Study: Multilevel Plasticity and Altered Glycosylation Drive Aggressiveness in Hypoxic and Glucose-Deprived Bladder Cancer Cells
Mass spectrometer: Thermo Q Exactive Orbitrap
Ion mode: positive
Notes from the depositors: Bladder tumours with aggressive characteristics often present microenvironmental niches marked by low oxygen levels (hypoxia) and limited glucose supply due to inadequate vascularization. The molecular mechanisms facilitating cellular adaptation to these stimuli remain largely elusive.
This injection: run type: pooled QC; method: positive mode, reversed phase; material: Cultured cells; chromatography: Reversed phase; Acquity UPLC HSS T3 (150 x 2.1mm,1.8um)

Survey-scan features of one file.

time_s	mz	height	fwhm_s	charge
416	89.5103	7.7e4	14	-
416	313.9605	5.3e4	20	-
416	498.4592	5.2e4	10	-
416	168.0102	5.1e4	44	-
416	77.9993	5.0e4	10	-
416	167.0701	5.0e4	13	-
416	149.0294	4.3e4	9	-
418	113.9670	1.1e5	9	-
418	191.1793	1.0e5	13	-
418	244.2269	8.2e4	6	-
418	205.1586	7.3e4	13	-
418	272.9340	5.5e4	64	-
418	610.1825	5.4e4	44	-
419	94.5473	1.6e5	191	-
419	249.1828	1.1e5	10	-
419	219.1127	9.8e4	21	-
419	306.2635	8.8e4	5	-
419	91.0250	6.6e4	18	-
419	121.9581	5.3e4	22	-
419	109.0845	4.9e4	38	-
420	105.0339	8.0e4	65	-
420	177.0910	5.2e4	60	-
422	99.0142	2.0e5	34	-
422	450.3572	1.1e5	8	-
422	179.1430	5.4e4	21	-
423	136.0290	1.8e5	9	-
423	432.2376	1.4e5	9	-
423	141.9645	5.6e4	43	-
423	385.9021	5.5e4	66	-
423	110.0138	5.4e4	5	-
424	136.0121	2.0e5	8	-
424	90.0089	1.0e5	8	-
424	231.1590	8.6e4	8	-
424	154.9784	8.3e4	12	-
424	125.9806	7.5e4	47	-
424	102.0284	7.5e4	9	-
424	247.5960	7.1e4	7	-
424	206.1175	5.7e4	31	-
424	84.0770	5.4e4	5	-
424	149.0128	4.9e4	5	-
